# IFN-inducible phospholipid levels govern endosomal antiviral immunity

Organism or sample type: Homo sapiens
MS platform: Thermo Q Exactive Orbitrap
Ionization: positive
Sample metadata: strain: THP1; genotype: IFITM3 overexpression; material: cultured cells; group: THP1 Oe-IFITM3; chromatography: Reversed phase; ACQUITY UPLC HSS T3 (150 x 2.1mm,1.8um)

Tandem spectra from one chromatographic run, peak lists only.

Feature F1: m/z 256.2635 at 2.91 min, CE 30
masses = np.array([57.0709, 64.9041, 81.0705, 98.9760, 116.9723, 116.9861, 157.9751, 158.0125, 175.9850, 176.0231, 176.9828, 189.8069, 193.8034, 194.9935, 233.9473, 237.2204, 256.2629])
heights = np.array([16, 15, 17, 98, 25, 57, 29, 82, 65, 100, 31, 18, 16, 67, 23, 19, 54])

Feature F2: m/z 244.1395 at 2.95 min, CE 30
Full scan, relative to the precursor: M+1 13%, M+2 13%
masses = np.array([98.9758, 101.0088, 104.9925, 116.9862, 119.0191, 120.0200, 121.0167, 124.0243, 137.0293, 142.0348, 143.0363, 144.0324, 158.0123, 160.0453, 161.0450, 161.0656, 162.0425, 162.0661, 163.0620, 178.0557, 179.0760, 180.0778])
heights = np.array([41, 40, 7, 21, 100, 16, 12, 11, 26, 86, 13, 11, 7, 91, 10, 82, 16, 15, 14, 19, 31, 7])

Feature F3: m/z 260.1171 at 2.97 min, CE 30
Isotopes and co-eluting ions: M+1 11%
masses = np.array([98.9758, 114.9828, 116.9860, 119.0188, 134.9965, 135.9566, 140.0019, 142.0348, 157.9755, 158.0123, 158.9726, 160.0455, 161.0655, 164.9297, 175.9848, 176.0228, 176.9827, 177.0435, 177.9806, 178.0558, 179.0750, 194.9936])
heights = np.array([100, 9, 47, 7, 12, 5, 14, 15, 4, 25, 19, 65, 6, 19, 8, 13, 30, 16, 4, 15, 4, 10])

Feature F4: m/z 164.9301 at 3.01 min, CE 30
masses = np.array([61.0293, 62.9827, 101.0087, 102.0098, 102.0917, 102.1281, 103.0061, 105.0339, 107.0858, 119.0191, 120.0196, 121.0166, 124.0245, 137.0295, 142.0349, 143.0359, 144.0318, 160.0453, 161.0466, 162.0427, 162.1270, 164.9299])
heights = np.array([12, 4, 22, 4, 5, 4, 4, 4, 3, 50, 4, 5, 16, 9, 100, 20, 13, 17, 4, 3, 4, 14])

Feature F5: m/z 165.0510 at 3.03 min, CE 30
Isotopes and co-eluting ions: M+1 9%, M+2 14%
masses = np.array([60.0453, 61.0292, 62.9825, 101.0089, 102.1283, 107.0854, 119.0191, 120.0201, 121.0165, 123.0556, 124.0244, 125.0252, 126.0224, 126.0317, 137.0293, 142.0349, 143.0360, 144.0320, 160.0456, 162.1275, 163.1225])
heights = np.array([2, 10, 3, 22, 3, 3, 48, 4, 7, 6, 19, 3, 3, 3, 11, 100, 17, 14, 15, 4, 4])

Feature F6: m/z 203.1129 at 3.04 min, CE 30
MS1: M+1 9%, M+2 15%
masses = np.array([98.9757, 101.0089, 114.9827, 116.9862, 118.9677, 119.0192, 121.0166, 124.0244, 135.9564, 137.0296, 142.0349, 153.9671, 158.9726, 159.9692, 160.0453, 161.0408, 161.0654, 162.0428, 176.9831, 177.9804, 178.0554, 179.0764])
heights = np.array([49, 29, 27, 25, 29, 76, 16, 16, 21, 29, 92, 23, 20, 11, 100, 12, 21, 16, 44, 47, 28, 18])

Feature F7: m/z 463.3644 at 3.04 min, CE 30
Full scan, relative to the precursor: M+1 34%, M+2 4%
masses = np.array([59.0611, 77.1070, 88.1127, 341.2638])
heights = np.array([33, 16, 100, 20])

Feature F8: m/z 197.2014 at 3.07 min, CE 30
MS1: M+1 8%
masses = np.array([73.9569, 74.0971, 98.9758, 114.9829, 116.9723, 116.9859, 117.9699, 131.9955, 132.9930, 134.9589, 134.9965, 135.9563, 152.9696, 153.9669, 155.1542, 157.9747, 158.0122, 158.9724, 175.9851, 176.0217, 176.9829, 197.2014])
heights = np.array([4, 4, 80, 47, 39, 38, 4, 20, 14, 7, 15, 24, 6, 26, 3, 23, 8, 47, 73, 6, 100, 6])

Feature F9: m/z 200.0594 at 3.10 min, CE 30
masses = np.array([98.9758, 114.9830, 116.9724, 116.9860, 118.9678, 119.0190, 131.9955, 132.9932, 133.9905, 134.9964, 135.9565, 142.0350, 153.9669, 157.9747, 158.0123, 158.9724, 159.9694, 160.0454, 175.9852, 176.9829, 177.9800, 178.0561])
heights = np.array([88, 44, 32, 43, 16, 13, 18, 16, 7, 14, 25, 16, 28, 17, 7, 41, 8, 38, 61, 100, 30, 11])

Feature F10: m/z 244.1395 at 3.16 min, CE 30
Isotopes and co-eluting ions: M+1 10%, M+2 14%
masses = np.array([98.9758, 101.0086, 102.0096, 104.9925, 116.9860, 119.0191, 120.0202, 121.0164, 124.0248, 137.0293, 140.0023, 142.0349, 143.0360, 144.0325, 160.0454, 161.0448, 161.0657, 162.0428, 162.0671, 163.0632, 178.0564, 179.0762])
heights = np.array([38, 44, 7, 8, 20, 100, 13, 18, 10, 19, 7, 75, 11, 8, 82, 13, 78, 18, 15, 13, 22, 38])

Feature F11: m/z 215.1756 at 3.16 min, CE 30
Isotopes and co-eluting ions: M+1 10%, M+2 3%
masses = np.array([92.0775, 98.9759, 114.0916, 116.9725, 116.9859, 125.9855, 131.9952, 133.9750, 134.9724, 138.1388, 155.1174, 157.9752, 158.0119, 158.9724, 175.9855, 176.0225, 176.9248, 176.9832, 193.9968, 194.9935, 213.1654, 215.1763])
heights = np.array([13, 100, 30, 19, 34, 12, 12, 14, 22, 11, 38, 16, 29, 18, 70, 22, 14, 68, 25, 85, 12, 53])

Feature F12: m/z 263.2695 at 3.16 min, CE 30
masses = np.array([98.9758, 101.0090, 104.9926, 116.9861, 119.0189, 121.0163, 132.1383, 134.9965, 137.0295, 142.0348, 146.1539, 151.0989, 160.0455, 161.0424, 161.0656, 162.0423, 162.0675, 163.0634, 164.9304, 178.0558, 179.0767, 261.1303])
heights = np.array([32, 22, 8, 11, 42, 9, 100, 6, 11, 19, 18, 6, 72, 17, 46, 11, 8, 6, 23, 17, 19, 8])

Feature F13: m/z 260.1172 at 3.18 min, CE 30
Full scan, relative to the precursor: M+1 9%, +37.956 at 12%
masses = np.array([98.9758, 101.0087, 116.9861, 119.0190, 132.1384, 134.9964, 135.9567, 140.0016, 142.0349, 142.9481, 153.9664, 158.0122, 158.9727, 160.0453, 161.0657, 164.9305, 175.9850, 176.0229, 176.9829, 177.0434, 178.0559, 194.9937])
heights = np.array([100, 5, 49, 7, 8, 15, 7, 10, 13, 5, 5, 16, 18, 51, 11, 14, 10, 11, 35, 13, 20, 12])

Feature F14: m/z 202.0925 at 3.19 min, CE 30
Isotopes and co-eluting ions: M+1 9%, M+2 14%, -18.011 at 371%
masses = np.array([98.9758, 101.0089, 114.9829, 116.9726, 116.9861, 118.9673, 119.0192, 131.9955, 132.9934, 133.9911, 134.9964, 135.9565, 137.0298, 142.0352, 153.9670, 158.9722, 160.0455, 161.0657, 175.9855, 176.9830, 177.9803, 178.0558])
heights = np.array([67, 13, 51, 14, 41, 15, 40, 9, 20, 10, 19, 33, 12, 18, 33, 46, 38, 10, 20, 100, 28, 17])

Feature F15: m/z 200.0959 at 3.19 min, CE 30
masses = np.array([98.9758, 114.9829, 116.9724, 116.9861, 118.9675, 119.0190, 131.9954, 132.9930, 133.9909, 134.9965, 135.9565, 142.0349, 153.9671, 157.9745, 158.0126, 158.9724, 159.9688, 160.0453, 175.9851, 176.9830, 177.9802, 178.0562])
heights = np.array([77, 47, 34, 47, 19, 13, 18, 14, 6, 15, 27, 14, 29, 17, 7, 41, 8, 36, 64, 100, 31, 10])

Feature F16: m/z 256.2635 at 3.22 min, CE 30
masses = np.array([74.8753, 95.0857, 98.9757, 116.9861, 157.9746, 158.0125, 175.9851, 176.0234, 176.9823, 194.0325, 194.9938, 199.1684, 232.1284, 233.9461, 256.2628])
heights = np.array([16, 18, 100, 32, 26, 66, 79, 82, 42, 29, 60, 35, 18, 19, 35])

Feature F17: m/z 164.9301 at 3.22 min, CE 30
masses = np.array([61.0292, 62.9826, 101.0088, 102.1279, 103.0068, 105.0339, 119.0192, 120.0198, 121.0167, 123.0554, 124.0244, 124.0867, 125.0268, 126.0220, 137.0295, 142.0349, 143.0362, 144.0322, 160.0451, 162.0427, 162.1276, 164.9303])
heights = np.array([9, 4, 22, 5, 3, 4, 43, 7, 6, 6, 17, 3, 2, 3, 11, 100, 13, 14, 19, 3, 10, 16])

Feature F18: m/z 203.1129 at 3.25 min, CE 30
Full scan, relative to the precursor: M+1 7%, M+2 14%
masses = np.array([98.9759, 101.0089, 114.9829, 116.9861, 118.9674, 119.0192, 124.0246, 133.9909, 134.9963, 135.9566, 137.0295, 142.0349, 153.9672, 158.9728, 159.9707, 160.0454, 161.0414, 161.0650, 162.0427, 176.9829, 177.9802, 178.0557])
heights = np.array([67, 34, 36, 29, 30, 84, 14, 19, 20, 20, 32, 93, 19, 22, 16, 100, 17, 23, 13, 65, 59, 28])

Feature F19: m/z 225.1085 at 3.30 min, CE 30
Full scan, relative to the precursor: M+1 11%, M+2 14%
masses = np.array([98.9754, 101.0087, 102.1282, 103.0063, 116.9864, 119.0192, 120.0197, 121.0167, 124.0242, 125.1074, 137.0293, 142.0349, 143.0360, 144.0322, 160.0455, 161.0462, 161.0659, 162.0422, 162.0667, 163.0635, 178.0554, 179.0766])
heights = np.array([13, 31, 9, 5, 7, 63, 13, 10, 20, 5, 16, 100, 18, 21, 38, 7, 38, 5, 6, 4, 5, 17])

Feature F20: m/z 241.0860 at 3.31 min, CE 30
masses = np.array([59.0500, 98.9758, 101.0088, 103.0758, 114.9830, 116.9861, 119.0193, 134.9966, 140.0020, 142.0351, 157.9745, 158.0126, 158.9728, 160.0455, 161.0658, 175.9850, 176.0227, 176.9829, 177.0436, 177.9816, 178.0560, 179.0766])
heights = np.array([6, 100, 6, 6, 8, 49, 15, 12, 13, 20, 7, 21, 17, 58, 12, 15, 6, 20, 5, 7, 13, 4])

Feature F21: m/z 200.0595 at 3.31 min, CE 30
masses = np.array([98.9758, 114.9829, 116.9723, 116.9859, 118.9676, 119.0191, 131.9956, 132.9930, 133.9902, 134.9967, 135.9564, 142.0349, 152.9692, 153.9669, 157.9745, 158.9724, 159.9694, 160.0453, 175.9851, 176.9829, 177.9801, 178.0560])
heights = np.array([82, 48, 36, 38, 17, 13, 16, 17, 8, 15, 25, 16, 7, 28, 17, 46, 8, 34, 58, 100, 26, 12])

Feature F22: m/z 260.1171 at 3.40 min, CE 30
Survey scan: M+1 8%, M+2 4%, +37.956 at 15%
masses = np.array([98.9758, 114.9829, 116.9861, 119.0190, 134.9965, 135.9567, 140.0018, 142.0351, 157.9750, 158.0122, 158.9725, 159.0326, 160.0453, 161.0656, 164.9299, 175.9856, 176.0230, 176.9828, 177.0435, 177.9799, 178.0561, 194.9937])
heights = np.array([100, 9, 41, 6, 13, 4, 8, 9, 5, 19, 14, 6, 47, 7, 12, 10, 9, 29, 8, 6, 11, 5])

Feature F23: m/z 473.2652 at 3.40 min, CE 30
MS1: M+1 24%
masses = np.array([59.0612, 83.9178, 403.4233, 422.0003, 463.5353])
heights = np.array([100, 23, 18, 18, 19])

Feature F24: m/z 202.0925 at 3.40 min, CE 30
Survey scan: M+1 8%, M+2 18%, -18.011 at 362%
masses = np.array([98.9758, 101.0088, 114.9829, 116.9726, 116.9861, 118.9675, 119.0191, 132.9930, 133.9908, 134.9965, 135.9564, 137.0294, 142.0349, 153.9671, 158.9725, 160.0453, 161.0661, 162.0426, 175.9854, 176.9830, 177.9801, 178.0562])
heights = np.array([84, 10, 49, 17, 38, 18, 38, 14, 9, 15, 27, 12, 20, 33, 40, 41, 11, 10, 22, 100, 29, 11])

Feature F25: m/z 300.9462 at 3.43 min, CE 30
masses = np.array([56.0601, 83.0965, 92.0759, 93.1132, 128.8776, 240.2321])
heights = np.array([16, 18, 20, 17, 20, 100])

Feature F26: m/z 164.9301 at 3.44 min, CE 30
masses = np.array([53.9072, 61.0293, 101.0089, 102.0099, 102.1278, 105.0339, 107.0855, 110.9090, 119.0191, 120.0201, 121.0168, 123.0552, 124.0246, 137.0298, 142.0349, 143.0360, 144.0318, 149.0234, 160.0454, 161.0467, 162.1274, 164.9302])
heights = np.array([3, 15, 19, 4, 5, 6, 4, 3, 51, 10, 7, 5, 12, 8, 100, 14, 15, 4, 14, 5, 7, 17])

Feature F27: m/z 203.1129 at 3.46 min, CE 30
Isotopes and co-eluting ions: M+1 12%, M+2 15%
masses = np.array([98.9758, 101.0087, 114.9832, 116.9860, 118.9675, 119.0191, 120.0203, 133.9908, 135.9563, 137.0296, 142.0349, 153.9671, 158.9724, 159.9704, 160.0454, 161.0418, 161.0655, 162.0428, 176.9829, 177.9801, 178.0565, 179.0762])
heights = np.array([91, 35, 34, 33, 35, 100, 16, 16, 24, 33, 96, 26, 22, 17, 99, 17, 26, 19, 67, 66, 27, 17])

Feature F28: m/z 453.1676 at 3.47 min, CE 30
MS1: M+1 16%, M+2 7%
masses = np.array([57.9006, 59.0610, 110.9916, 142.0340])
heights = np.array([82, 82, 95, 100])

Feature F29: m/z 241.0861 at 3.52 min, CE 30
masses = np.array([98.9758, 101.0090, 102.1284, 103.0756, 114.9828, 116.9863, 119.0193, 134.9966, 135.9564, 140.0018, 142.0351, 157.9751, 158.0126, 158.9726, 160.0454, 161.0656, 175.9853, 176.0224, 176.9831, 177.9812, 178.0560, 179.0765])
heights = np.array([100, 8, 5, 4, 6, 52, 17, 14, 6, 13, 24, 5, 18, 11, 68, 19, 18, 6, 23, 10, 14, 5])

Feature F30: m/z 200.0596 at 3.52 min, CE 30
masses = np.array([98.9758, 114.9830, 116.9725, 116.9861, 118.9675, 119.0192, 131.9957, 132.9932, 133.9904, 134.9966, 135.9564, 142.0349, 153.9670, 157.9748, 158.0127, 158.9724, 159.9692, 160.0454, 175.9852, 176.9830, 177.9803, 178.0559])
heights = np.array([84, 44, 32, 41, 15, 14, 17, 13, 8, 14, 23, 12, 31, 14, 6, 44, 9, 34, 57, 100, 29, 11])

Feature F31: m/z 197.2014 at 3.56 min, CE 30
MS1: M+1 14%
masses = np.array([73.9569, 74.0971, 98.9758, 114.9830, 116.9724, 116.9860, 131.9954, 132.9932, 134.9588, 134.9966, 135.9565, 140.0020, 152.9693, 153.9671, 155.1543, 157.9747, 158.0123, 158.9725, 175.9851, 176.0223, 176.9830, 197.2003])
heights = np.array([4, 4, 78, 47, 39, 37, 21, 13, 5, 12, 22, 4, 6, 27, 5, 20, 5, 46, 73, 4, 100, 9])

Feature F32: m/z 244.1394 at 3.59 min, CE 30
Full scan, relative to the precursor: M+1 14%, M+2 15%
masses = np.array([98.9758, 101.0088, 116.9860, 119.0191, 120.0201, 121.0164, 124.0245, 137.0293, 142.0349, 143.0364, 143.0556, 144.0322, 160.0453, 161.0468, 161.0657, 162.0424, 162.0676, 163.0634, 176.9830, 177.9811, 178.0557, 179.0762])
heights = np.array([40, 35, 29, 100, 16, 16, 13, 23, 80, 12, 8, 10, 81, 18, 86, 14, 14, 15, 8, 10, 21, 37])

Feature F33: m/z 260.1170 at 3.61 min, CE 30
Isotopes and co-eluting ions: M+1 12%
masses = np.array([92.0779, 98.9758, 114.9832, 116.9861, 119.0190, 134.9964, 135.9565, 140.0019, 142.0350, 153.9669, 158.0122, 158.9725, 160.0454, 161.0658, 164.9300, 175.9849, 176.0224, 176.9828, 177.0437, 177.9811, 178.0556, 194.9936])
heights = np.array([5, 100, 6, 51, 6, 15, 6, 10, 11, 6, 15, 15, 48, 6, 11, 10, 9, 27, 7, 4, 11, 5])

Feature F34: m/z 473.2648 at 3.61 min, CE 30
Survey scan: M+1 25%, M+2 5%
masses = np.array([50.7585, 58.3441, 59.0612, 88.7515, 89.0601, 116.7065])
heights = np.array([13, 16, 100, 16, 26, 18])

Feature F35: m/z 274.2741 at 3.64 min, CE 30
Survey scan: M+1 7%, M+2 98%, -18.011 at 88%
masses = np.array([56.0551, 91.0551, 169.2171, 184.2053, 272.2581, 274.2727])
heights = np.array([16, 27, 21, 27, 21, 100])

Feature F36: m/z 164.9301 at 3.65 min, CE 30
masses = np.array([61.0294, 62.9826, 101.0085, 102.1281, 105.0339, 119.0191, 120.0202, 121.0163, 121.1015, 123.0552, 124.0245, 125.0259, 126.0213, 137.0295, 142.0349, 143.0359, 144.0319, 160.0452, 161.0460, 162.1278, 163.0753, 164.9300])
heights = np.array([18, 5, 21, 5, 8, 59, 6, 6, 4, 7, 15, 6, 5, 12, 100, 18, 18, 25, 4, 10, 7, 20])

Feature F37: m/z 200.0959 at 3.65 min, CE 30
masses = np.array([98.9758, 114.9829, 116.9724, 116.9860, 118.9674, 119.0191, 131.9955, 132.9931, 133.9902, 134.9964, 135.9565, 142.0348, 152.9691, 153.9669, 157.9746, 158.9722, 159.9705, 160.0452, 175.9852, 176.9829, 177.9803, 178.0559])
heights = np.array([82, 51, 37, 44, 16, 15, 20, 17, 8, 16, 27, 12, 6, 33, 16, 49, 7, 32, 60, 100, 35, 13])

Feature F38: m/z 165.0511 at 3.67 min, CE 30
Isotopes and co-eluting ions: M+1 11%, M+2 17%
masses = np.array([61.0293, 62.9826, 101.0089, 105.0338, 118.0348, 119.0192, 120.0200, 121.0167, 123.0552, 124.0245, 137.0295, 140.9906, 142.0349, 143.0370, 144.0322, 149.0232, 160.0454, 162.1274])
heights = np.array([20, 4, 21, 9, 4, 43, 6, 7, 8, 14, 8, 4, 100, 8, 17, 4, 21, 9])

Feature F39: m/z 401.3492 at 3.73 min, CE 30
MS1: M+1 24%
masses = np.array([71.0862, 185.0217, 240.2318, 241.2352])
heights = np.array([17, 10, 100, 17])

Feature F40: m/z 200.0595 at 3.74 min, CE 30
masses = np.array([98.9758, 114.9829, 116.9723, 116.9860, 118.9677, 119.0190, 131.9954, 132.9932, 133.9909, 134.9967, 135.9565, 142.0347, 153.9669, 157.9747, 158.0127, 158.9724, 159.9699, 160.0453, 175.9852, 176.9830, 177.9801, 178.0559])
heights = np.array([86, 42, 39, 46, 18, 12, 19, 16, 7, 13, 25, 14, 31, 13, 8, 44, 7, 30, 61, 100, 31, 11])

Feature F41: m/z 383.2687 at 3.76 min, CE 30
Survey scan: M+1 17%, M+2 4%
masses = np.array([59.0613, 60.0646])
heights = np.array([100, 2])

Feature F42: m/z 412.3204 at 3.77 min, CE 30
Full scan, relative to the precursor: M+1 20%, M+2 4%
masses = np.array([59.0613, 60.0646, 74.0973, 88.1127, 89.1162, 119.0861])
heights = np.array([100, 2, 2, 88, 4, 2])

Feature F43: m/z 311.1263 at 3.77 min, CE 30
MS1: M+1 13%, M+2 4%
masses = np.array([59.0501, 92.0781, 142.9385, 153.0922, 245.0250, 311.1254])
heights = np.array([12, 17, 100, 14, 13, 35])

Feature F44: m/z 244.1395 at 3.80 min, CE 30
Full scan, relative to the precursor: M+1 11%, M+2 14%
masses = np.array([98.9757, 101.0088, 103.0066, 116.9861, 119.0192, 120.0203, 121.0169, 124.0246, 137.0291, 142.0350, 143.0361, 144.0323, 160.0455, 161.0453, 161.0658, 162.0428, 162.0666, 163.0637, 176.9833, 177.9806, 178.0558, 179.0762])
heights = np.array([49, 40, 8, 19, 100, 12, 18, 9, 28, 71, 12, 15, 73, 14, 87, 17, 16, 12, 7, 8, 17, 38])

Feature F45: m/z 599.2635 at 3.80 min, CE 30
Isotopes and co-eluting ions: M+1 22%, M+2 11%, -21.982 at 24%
masses = np.array([61.9187, 66.9025, 92.0776, 106.9729, 142.9382, 311.1268, 353.0194])
heights = np.array([43, 46, 69, 51, 70, 100, 55])

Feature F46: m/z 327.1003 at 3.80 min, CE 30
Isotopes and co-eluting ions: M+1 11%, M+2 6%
masses = np.array([104.9931, 209.0953, 261.0305, 299.0083])
heights = np.array([83, 81, 100, 81])

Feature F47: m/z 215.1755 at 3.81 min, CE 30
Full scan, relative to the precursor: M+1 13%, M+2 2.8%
masses = np.array([98.9758, 114.0916, 116.9722, 116.9861, 128.0000, 131.9955, 134.9725, 134.9968, 152.9701, 152.9832, 155.1178, 155.9954, 157.9743, 158.0126, 158.9720, 174.0063, 175.9849, 176.0230, 176.9831, 193.0001, 194.9933, 215.1755])
heights = np.array([100, 33, 28, 45, 17, 17, 36, 22, 22, 23, 44, 21, 20, 28, 16, 16, 58, 30, 53, 18, 72, 59])

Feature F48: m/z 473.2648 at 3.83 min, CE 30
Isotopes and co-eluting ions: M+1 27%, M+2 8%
masses = np.array([59.0613, 89.0599, 89.8670, 120.8799, 239.9196, 254.7933])
heights = np.array([100, 16, 17, 19, 18, 18])

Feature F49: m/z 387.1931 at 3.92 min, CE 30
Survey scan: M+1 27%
masses = np.array([59.0612, 89.0604, 123.9831, 152.8792, 175.0151, 331.1302])
heights = np.array([28, 28, 25, 29, 60, 100])

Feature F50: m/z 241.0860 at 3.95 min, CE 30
masses = np.array([98.9758, 101.0091, 102.1278, 103.0760, 114.9831, 116.9862, 119.0194, 134.9965, 140.0022, 142.0350, 157.9753, 158.0124, 158.9729, 160.0453, 161.0658, 175.9853, 176.0233, 176.9832, 177.0426, 177.9808, 178.0560, 179.0761])
heights = np.array([100, 7, 4, 6, 5, 45, 13, 16, 14, 17, 5, 19, 14, 51, 8, 18, 4, 20, 3, 8, 11, 5])

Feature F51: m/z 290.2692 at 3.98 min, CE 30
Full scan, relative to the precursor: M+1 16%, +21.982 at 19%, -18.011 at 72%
masses = np.array([56.9696, 57.0709, 94.0858, 99.0817, 109.1010, 118.0562, 242.2466, 290.2690])
heights = np.array([22, 25, 26, 24, 28, 27, 30, 100])

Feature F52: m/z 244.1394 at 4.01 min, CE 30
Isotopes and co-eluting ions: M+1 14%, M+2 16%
masses = np.array([98.9758, 101.0088, 104.9926, 116.9862, 119.0192, 120.0205, 121.0166, 124.0245, 134.9969, 137.0295, 142.0351, 144.0324, 158.0118, 160.0454, 161.0659, 162.0429, 162.0675, 163.0634, 177.9804, 178.0562, 179.0597, 179.0763])
heights = np.array([49, 38, 9, 24, 100, 9, 14, 10, 9, 22, 76, 17, 8, 64, 72, 14, 11, 11, 11, 16, 8, 36])

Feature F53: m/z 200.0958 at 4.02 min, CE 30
masses = np.array([98.9758, 114.9829, 116.9724, 116.9860, 118.9676, 119.0190, 131.9955, 132.9932, 133.9906, 134.9963, 135.9564, 142.0347, 153.9669, 157.9745, 158.9724, 159.9690, 160.0453, 175.9852, 176.9829, 177.9800, 178.0563, 197.2012])
heights = np.array([87, 46, 32, 45, 16, 13, 14, 14, 8, 16, 23, 12, 33, 15, 42, 9, 30, 58, 100, 28, 8, 7])

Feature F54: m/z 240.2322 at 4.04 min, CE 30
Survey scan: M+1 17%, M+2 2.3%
masses = np.array([59.0501, 89.0602, 98.9758, 103.0758, 114.9830, 116.9862, 134.9963, 135.9566, 140.0015, 142.0348, 153.9671, 157.9744, 158.0123, 158.9724, 160.0454, 175.9858, 176.0233, 176.9826, 177.0436, 177.9810, 178.0559, 240.2320])
heights = np.array([6, 3, 100, 4, 4, 52, 15, 4, 15, 7, 5, 5, 19, 14, 29, 13, 8, 22, 4, 7, 7, 37])

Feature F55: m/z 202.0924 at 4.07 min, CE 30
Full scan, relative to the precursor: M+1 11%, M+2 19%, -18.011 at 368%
masses = np.array([98.9758, 101.0087, 114.9828, 116.9728, 116.9861, 118.9677, 119.0192, 132.9930, 133.9911, 134.9964, 135.9564, 137.0293, 142.0347, 153.9671, 158.9726, 159.9707, 160.0454, 161.0660, 175.9854, 176.9829, 177.9800, 178.0562])
heights = np.array([81, 13, 50, 14, 40, 20, 31, 16, 10, 15, 27, 12, 13, 26, 36, 8, 34, 8, 20, 100, 32, 10])

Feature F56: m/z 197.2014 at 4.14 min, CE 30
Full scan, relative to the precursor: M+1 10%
masses = np.array([71.0864, 73.9570, 74.0972, 98.9758, 114.9829, 116.9724, 116.9861, 131.9955, 132.9931, 134.9586, 134.9965, 135.9564, 152.9693, 153.9670, 155.1541, 157.9746, 158.0122, 158.9724, 175.9852, 176.0232, 176.9829, 197.2011])
heights = np.array([5, 5, 6, 85, 48, 35, 46, 22, 15, 8, 17, 25, 6, 27, 4, 22, 7, 50, 81, 5, 100, 17])

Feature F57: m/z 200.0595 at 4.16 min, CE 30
masses = np.array([98.9758, 114.9829, 116.9725, 116.9861, 118.9677, 119.0190, 131.9955, 132.9931, 133.9908, 134.9967, 135.9565, 142.0349, 153.9671, 157.9748, 158.9725, 159.9704, 160.0454, 175.9852, 176.9830, 177.9803, 178.0558, 197.2016])
heights = np.array([89, 47, 32, 51, 16, 10, 17, 17, 8, 17, 28, 8, 30, 14, 45, 6, 30, 57, 100, 28, 10, 6])

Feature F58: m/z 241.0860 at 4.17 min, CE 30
masses = np.array([98.9758, 101.0089, 103.0758, 114.9831, 116.9862, 117.0227, 119.0193, 134.9963, 135.9570, 140.0019, 142.0347, 157.9746, 158.0120, 158.9722, 160.0455, 161.0660, 175.9854, 176.0230, 176.9832, 177.9807, 178.0561, 179.0762])
heights = np.array([100, 5, 8, 7, 49, 5, 11, 16, 5, 14, 15, 5, 16, 19, 47, 12, 16, 6, 24, 5, 11, 5])

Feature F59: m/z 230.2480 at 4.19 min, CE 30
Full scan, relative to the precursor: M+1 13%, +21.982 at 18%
masses = np.array([58.9822, 76.1018, 89.9883, 95.0862, 99.8796, 109.1018, 110.0833, 173.1066, 175.1481, 228.2320, 230.2470])
heights = np.array([36, 37, 44, 71, 43, 52, 37, 60, 68, 94, 100])

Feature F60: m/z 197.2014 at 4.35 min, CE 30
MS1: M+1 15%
masses = np.array([98.9758, 100.1123, 114.9830, 116.9723, 116.9860, 125.9847, 131.9956, 132.9932, 134.9587, 134.9966, 135.9564, 152.9692, 153.9671, 155.1541, 157.9746, 158.0127, 158.9725, 175.9852, 176.0229, 176.9829, 195.1853, 197.2011])
heights = np.array([88, 7, 45, 38, 41, 5, 24, 13, 7, 15, 23, 7, 24, 6, 22, 6, 49, 79, 5, 100, 5, 21])

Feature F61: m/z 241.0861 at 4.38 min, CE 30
masses = np.array([98.9758, 101.0088, 103.0760, 114.9828, 116.9861, 119.0191, 134.9967, 135.9563, 140.0019, 142.0352, 153.9675, 157.9745, 158.0125, 158.9724, 160.0454, 161.0658, 175.9854, 176.0229, 176.9832, 177.0427, 177.9806, 178.0562])
heights = np.array([100, 5, 6, 6, 50, 11, 15, 4, 11, 17, 6, 5, 17, 14, 50, 9, 14, 7, 23, 4, 8, 13])

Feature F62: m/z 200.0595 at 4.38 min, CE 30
masses = np.array([98.9758, 114.9830, 116.9725, 116.9861, 118.9676, 119.0191, 131.9953, 132.9931, 133.9905, 134.9964, 135.9565, 142.0350, 153.9671, 157.9746, 158.9725, 159.9700, 160.0453, 175.9852, 176.9830, 177.9803, 178.0554, 197.2012])
heights = np.array([90, 47, 35, 48, 14, 13, 15, 15, 8, 17, 30, 10, 31, 12, 43, 7, 30, 58, 100, 36, 9, 8])

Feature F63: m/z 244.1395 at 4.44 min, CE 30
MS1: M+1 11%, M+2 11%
masses = np.array([98.9759, 101.0087, 116.9862, 119.0191, 120.0202, 121.0166, 124.0242, 134.9962, 137.0294, 140.0015, 142.0349, 143.0370, 144.0324, 160.0453, 161.0454, 161.0657, 162.0430, 162.0674, 163.0626, 177.9804, 178.0561, 179.0763])
heights = np.array([50, 51, 29, 100, 16, 21, 8, 10, 29, 7, 84, 11, 15, 79, 8, 87, 16, 15, 9, 11, 17, 33])
